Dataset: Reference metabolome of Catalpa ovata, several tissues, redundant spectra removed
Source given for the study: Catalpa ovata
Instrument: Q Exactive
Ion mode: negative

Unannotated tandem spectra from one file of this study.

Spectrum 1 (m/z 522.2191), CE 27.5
61.987 (100), 459.348 (4)

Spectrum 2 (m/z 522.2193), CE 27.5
61.987 (100)

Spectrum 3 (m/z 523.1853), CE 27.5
61.987 (5), 71.013 (8), 78.985 (6), 79.956 (10), 80.964 (64), 85.028 (3), 87.008 (3), 94.980 (16), 106.980 (3), 122.975 (4), 125.023 (3), 134.975 (5), 148.991 (6), 152.985 (5), 164.985 (11), 225.007 (16), 299.045 (3), 523.185 (100)

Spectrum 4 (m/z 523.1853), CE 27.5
71.013 (7), 78.985 (5), 79.956 (9), 80.964 (59), 85.028 (4), 87.007 (3), 94.980 (15), 101.023 (2), 106.980 (2), 122.975 (5), 125.023 (3), 134.975 (5), 148.991 (6), 152.985 (6), 164.985 (10), 206.996 (3), 225.007 (16), 523.185 (100)

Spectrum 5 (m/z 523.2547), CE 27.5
59.012 (12), 71.013 (8), 73.028 (4), 101.023 (3), 119.049 (7), 145.029 (3), 147.044 (69), 148.047 (3), 165.055 (13), 183.138 (4), 195.138 (6), 209.153 (4), 213.149 (23), 227.165 (9), 237.149 (7), 255.160 (7), 523.255 (100)

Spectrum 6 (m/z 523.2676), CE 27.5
78.958 (35), 152.995 (51), 195.138 (25), 227.031 (4), 277.217 (19), 295.228 (86), 296.231 (9), 523.267 (100)

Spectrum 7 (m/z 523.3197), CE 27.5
61.987 (55), 74.991 (23), 78.958 (35), 138.913 (23), 152.995 (35), 285.042 (32), 295.229 (31), 523.319 (100)

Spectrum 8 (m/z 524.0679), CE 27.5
59.013 (6), 71.012 (5), 113.023 (5), 133.029 (5), 151.003 (7), 285.040 (100), 286.044 (11), 461.073 (35), 462.074 (5)

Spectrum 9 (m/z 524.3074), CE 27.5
61.987 (100), 78.958 (7)

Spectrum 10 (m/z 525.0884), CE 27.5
59.013 (22), 71.012 (36), 80.964 (100), 85.028 (32), 94.980 (24), 95.013 (15), 99.008 (13), 111.008 (16), 113.023 (36), 125.023 (13), 139.003 (34), 140.011 (16), 141.018 (17), 151.003 (27), 164.985 (14), 165.018 (13), 178.998 (15), 181.014 (12), 193.014 (12), 225.006 (22), 271.025 (17), 284.033 (41), 299.055 (55), 300.028 (33), 315.051 (80), 331.046 (26), 349.056 (19), 475.089 (45)

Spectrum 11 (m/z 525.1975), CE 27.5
61.987 (3), 71.013 (4), 85.028 (3), 95.013 (3), 108.021 (69), 109.029 (41), 123.044 (3), 152.011 (69), 153.019 (21), 165.128 (4), 183.138 (10), 213.149 (4), 315.072 (3), 481.208 (5), 507.186 (8), 525.198 (100)

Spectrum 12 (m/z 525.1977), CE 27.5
59.013 (15), 61.987 (14), 71.012 (14), 72.992 (97), 73.028 (5), 75.007 (5), 85.028 (8), 89.023 (4), 93.033 (5), 101.023 (10), 108.021 (4), 109.029 (4), 113.023 (5), 123.044 (36), 134.036 (4), 135.044 (62), 137.024 (6), 145.028 (10), 151.039 (5), 152.011 (4), 179.034 (62), 197.045 (99), 359.098 (20), 525.198 (100)

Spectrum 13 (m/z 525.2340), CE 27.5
123.044 (100), 165.055 (5), 167.034 (10), 329.066 (8), 525.234 (4)

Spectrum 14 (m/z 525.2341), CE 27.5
108.021 (31), 123.044 (13), 152.011 (43), 167.034 (100), 168.038 (5)

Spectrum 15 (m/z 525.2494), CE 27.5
59.013 (3), 69.033 (1), 71.012 (1), 83.049 (1), 85.028 (17), 85.064 (1), 93.033 (1), 101.023 (1), 107.049 (1), 109.028 (1), 111.044 (1), 111.080 (2), 113.023 (1), 119.049 (1), 137.024 (2), 137.059 (1), 171.080 (1), 179.034 (1), 225.111 (1), 229.144 (1), 267.138 (1), 327.218 (3), 435.252 (1), 439.212 (2), 481.260 (1), 507.238 (1), 525.250 (100)

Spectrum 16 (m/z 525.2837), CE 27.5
78.958 (29), 152.995 (44), 155.107 (22), 227.032 (4), 279.233 (19), 297.243 (100), 298.247 (11), 525.283 (99)

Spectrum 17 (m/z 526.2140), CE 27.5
61.987 (100)

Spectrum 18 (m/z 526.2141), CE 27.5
61.987 (100), 71.013 (5)

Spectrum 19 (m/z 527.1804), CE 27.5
59.012 (6), 61.987 (14), 71.012 (11), 73.028 (3), 75.007 (2), 78.985 (5), 79.956 (10), 80.964 (53), 83.012 (3), 85.028 (5), 87.007 (4), 94.980 (14), 101.023 (7), 106.980 (3), 113.023 (2), 122.975 (5), 125.023 (3), 134.975 (4), 148.991 (4), 152.985 (6), 160.016 (3), 161.023 (5), 164.985 (9), 175.039 (4), 206.996 (3), 209.118 (3), 225.007 (17), 527.180 (100)

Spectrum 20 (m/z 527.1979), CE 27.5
57.033 (6), 59.013 (47), 61.987 (26), 71.013 (49), 73.028 (34), 80.964 (24), 83.013 (7), 85.028 (20), 87.008 (94), 89.023 (50), 94.980 (5), 95.013 (8), 99.008 (100), 101.023 (20), 113.023 (43), 119.034 (7), 131.034 (12), 149.045 (23), 155.071 (7), 161.045 (17), 164.985 (5), 191.055 (29), 221.066 (5), 233.066 (9), 353.109 (7), 421.171 (38), 422.174 (7), 467.283 (7)

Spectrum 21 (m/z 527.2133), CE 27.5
59.013 (4), 61.987 (7), 71.013 (4), 72.992 (4), 108.021 (81), 109.029 (28), 135.044 (5), 152.011 (60), 153.018 (18), 179.035 (4), 197.045 (5), 229.144 (6), 527.213 (100)

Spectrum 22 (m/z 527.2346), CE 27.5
58.004 (2), 59.013 (34), 61.987 (2), 71.013 (25), 72.992 (3), 73.028 (3), 83.013 (2), 85.028 (6), 89.023 (17), 95.012 (2), 96.958 (2), 99.008 (2), 101.023 (16), 113.024 (10), 119.034 (11), 153.018 (3), 153.861 (1), 161.045 (2), 166.050 (6), 179.055 (4), 201.939 (2), 347.170 (6), 472.348 (2), 527.235 (100)

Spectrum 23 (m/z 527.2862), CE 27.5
57.033 (4), 59.013 (25), 71.013 (32), 72.992 (8), 73.028 (4), 75.007 (24), 78.985 (4), 79.956 (5), 80.964 (48), 85.028 (33), 87.007 (11), 89.023 (7), 94.980 (9), 95.013 (8), 99.008 (12), 103.003 (4), 113.023 (44), 117.018 (4), 148.990 (4), 164.985 (9), 175.024 (6), 205.072 (4), 225.007 (11), 249.062 (9), 267.072 (9), 277.217 (75), 278.220 (8), 527.290 (100)

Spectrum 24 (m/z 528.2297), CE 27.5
61.987 (100)

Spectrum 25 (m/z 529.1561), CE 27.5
59.013 (5), 71.012 (5), 85.028 (4), 101.023 (4), 133.029 (26), 161.024 (100), 162.027 (5), 529.155 (24)

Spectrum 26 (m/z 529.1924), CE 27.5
55.018 (4), 57.033 (4), 59.013 (15), 71.013 (20), 73.028 (16), 83.013 (71), 85.028 (11), 87.008 (4), 89.023 (6), 99.008 (19), 101.023 (72), 113.023 (7), 125.023 (4), 127.003 (48), 151.076 (3), 161.024 (7), 161.045 (4), 165.091 (11), 529.195 (100)

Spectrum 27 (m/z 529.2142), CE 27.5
57.033 (4), 59.013 (36), 61.987 (58), 71.013 (47), 73.028 (14), 83.013 (8), 85.028 (16), 87.007 (100), 89.023 (21), 99.007 (10), 101.023 (37), 113.023 (16), 119.034 (5), 159.029 (5), 161.024 (9), 161.044 (15), 173.118 (6), 291.145 (21), 335.171 (28), 423.187 (90), 424.191 (16), 467.217 (9), 529.214 (38)

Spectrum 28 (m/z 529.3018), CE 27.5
59.013 (9), 71.013 (7), 89.023 (6), 101.023 (7), 195.138 (9), 223.134 (6), 253.093 (30), 275.202 (5), 293.212 (100), 294.216 (11)

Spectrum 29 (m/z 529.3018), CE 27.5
59.012 (100), 61.987 (5), 71.012 (4), 437.254 (5)

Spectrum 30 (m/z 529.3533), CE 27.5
59.012 (100), 529.354 (14)

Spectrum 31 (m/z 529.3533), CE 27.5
59.013 (100)

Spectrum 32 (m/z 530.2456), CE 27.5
61.987 (100)

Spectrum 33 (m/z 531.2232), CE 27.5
59.012 (8), 71.013 (7), 117.033 (30), 119.049 (17), 145.029 (100), 146.032 (5), 161.060 (7), 163.039 (25), 205.050 (12), 235.061 (7), 265.072 (15), 531.222 (34)

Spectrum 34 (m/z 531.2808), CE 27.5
55.017 (4), 59.013 (46), 61.987 (5), 71.013 (66), 72.992 (4), 73.028 (22), 83.013 (7), 85.028 (30), 87.007 (3), 89.023 (35), 95.013 (5), 99.008 (33), 101.023 (41), 113.023 (33), 119.034 (11), 131.034 (4), 143.034 (5), 149.045 (12), 159.029 (5), 161.045 (33), 179.056 (5), 191.056 (13), 219.175 (7), 233.066 (3), 399.239 (16), 443.228 (3), 487.306 (3), 531.282 (100)

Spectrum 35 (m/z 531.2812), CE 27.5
55.017 (3), 58.005 (4), 59.013 (79), 71.013 (53), 72.992 (3), 73.028 (17), 83.012 (5), 85.028 (21), 89.023 (59), 95.013 (4), 99.008 (39), 101.023 (35), 113.023 (31), 119.034 (21), 131.034 (7), 143.034 (6), 145.028 (4), 149.045 (18), 161.045 (17), 179.055 (5), 191.056 (17), 233.066 (3), 399.239 (22), 400.243 (4), 531.281 (100)

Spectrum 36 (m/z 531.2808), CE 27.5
55.018 (6), 57.033 (5), 58.005 (4), 59.013 (100), 71.013 (85), 72.992 (6), 73.028 (36), 83.013 (9), 85.028 (32), 87.007 (5), 89.023 (84), 95.013 (7), 99.008 (95), 101.023 (48), 113.023 (57), 119.034 (20), 131.034 (14), 143.034 (5), 145.028 (5), 149.045 (52), 161.045 (29), 179.055 (5), 191.055 (44), 233.066 (10), 399.238 (23), 531.281 (99)

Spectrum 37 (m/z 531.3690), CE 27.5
59.013 (100)

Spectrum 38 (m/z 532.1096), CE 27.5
59.013 (25), 71.013 (18), 85.028 (16), 89.023 (12), 99.008 (12), 101.023 (10), 113.023 (25), 125.023 (11), 137.023 (54), 145.029 (8), 151.003 (21), 164.034 (69), 255.030 (9), 283.024 (7), 284.032 (16), 297.040 (8), 298.048 (20), 299.056 (28), 300.028 (9), 311.056 (12), 315.051 (15), 323.043 (12), 324.050 (10), 328.082 (15), 338.067 (58), 356.077 (100), 357.082 (12), 532.107 (15)

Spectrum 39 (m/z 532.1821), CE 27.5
159.032 (11), 160.040 (100), 161.043 (6), 532.182 (9)

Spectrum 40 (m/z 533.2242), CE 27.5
58.005 (5), 59.013 (92), 71.013 (81), 72.992 (10), 73.028 (17), 83.013 (5), 85.028 (25), 87.008 (8), 89.023 (100), 95.013 (7), 99.008 (50), 101.023 (36), 113.023 (42), 119.034 (28), 131.034 (9), 143.034 (7), 149.044 (13), 151.076 (5), 161.045 (17), 165.091 (16), 177.091 (5), 179.055 (12), 191.055 (17), 221.118 (7), 281.139 (12), 367.124 (7), 401.182 (7), 533.224 (17)

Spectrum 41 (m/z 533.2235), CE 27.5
59.013 (17), 71.013 (29), 73.028 (11), 85.028 (13), 89.023 (12), 99.008 (9), 101.023 (25), 113.023 (15), 137.096 (10), 161.045 (16), 237.098 (29), 369.140 (100), 370.144 (10)

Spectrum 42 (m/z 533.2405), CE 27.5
117.033 (27), 119.049 (6), 145.029 (100), 146.032 (5), 163.039 (7), 533.239 (54)

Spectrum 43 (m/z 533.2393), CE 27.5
59.012 (6), 117.033 (28), 119.049 (20), 133.065 (4), 145.029 (100), 146.032 (5), 161.060 (13), 163.039 (29), 177.055 (5), 205.050 (25), 235.061 (11), 265.072 (21), 489.286 (7), 533.237 (54)

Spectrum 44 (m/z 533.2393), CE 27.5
59.013 (9), 117.034 (27), 119.049 (10), 145.029 (100), 146.032 (7), 163.039 (11), 533.238 (53)

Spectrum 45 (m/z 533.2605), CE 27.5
58.005 (4), 59.013 (81), 71.013 (74), 72.992 (11), 73.028 (6), 85.028 (15), 87.008 (6), 89.023 (100), 95.013 (5), 99.008 (17), 101.023 (34), 113.023 (31), 119.034 (31), 131.034 (6), 143.034 (6), 149.045 (7), 161.045 (10), 165.091 (6), 179.055 (15), 191.055 (5)

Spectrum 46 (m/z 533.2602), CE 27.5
58.005 (5), 59.013 (89), 71.013 (75), 72.992 (7), 73.028 (5), 83.013 (5), 85.028 (16), 87.008 (4), 89.023 (100), 95.013 (4), 101.023 (49), 113.023 (33), 119.034 (49), 131.034 (5), 143.034 (8), 149.046 (5), 149.060 (32), 161.045 (10), 179.056 (19), 311.114 (8), 533.265 (13)

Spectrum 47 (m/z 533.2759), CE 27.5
59.013 (10), 61.987 (12), 71.013 (8), 71.049 (28), 83.049 (4), 101.023 (4), 117.033 (27), 119.049 (15), 145.029 (100), 146.032 (4), 161.060 (4), 163.039 (17), 205.050 (5), 223.112 (5), 257.155 (20), 265.072 (5), 275.165 (9), 291.175 (5), 307.206 (11), 489.286 (98), 490.289 (18), 533.272 (55)

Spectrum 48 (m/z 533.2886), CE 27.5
59.013 (17), 78.958 (8), 110.984 (5), 185.021 (5), 199.133 (14), 279.196 (10), 347.259 (8), 365.270 (100), 366.273 (15), 533.289 (18)

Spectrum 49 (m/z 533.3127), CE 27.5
59.013 (30), 61.987 (7), 71.012 (1), 71.049 (2), 78.958 (11), 96.968 (2), 152.995 (24), 427.322 (1), 447.214 (7), 471.309 (3), 489.323 (1), 533.312 (100)

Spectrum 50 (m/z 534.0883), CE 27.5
59.012 (52), 71.012 (41), 85.028 (21), 89.023 (26), 101.023 (20), 109.028 (27), 113.023 (34), 125.023 (38), 133.028 (17), 137.024 (17), 149.023 (21), 151.003 (41), 153.018 (19), 177.018 (23), 178.998 (33), 181.050 (43), 193.014 (18), 205.014 (14), 209.008 (24), 232.025 (30), 285.039 (33), 300.027 (28), 313.035 (24), 340.046 (88), 343.118 (26), 358.057 (100), 373.130 (31), 534.089 (15)

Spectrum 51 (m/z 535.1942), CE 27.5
59.013 (45), 71.013 (30), 73.028 (5), 75.007 (6), 85.028 (8), 89.023 (30), 99.008 (9), 101.023 (18), 108.044 (6), 113.023 (12), 119.034 (8), 128.035 (5), 132.044 (44), 134.060 (28), 143.045 (8), 176.034 (8), 190.050 (5), 251.118 (7), 279.114 (17), 306.077 (10), 307.080 (7), 323.105 (9), 373.128 (10), 459.178 (19), 503.167 (100), 504.170 (17), 517.182 (7), 535.197 (6)
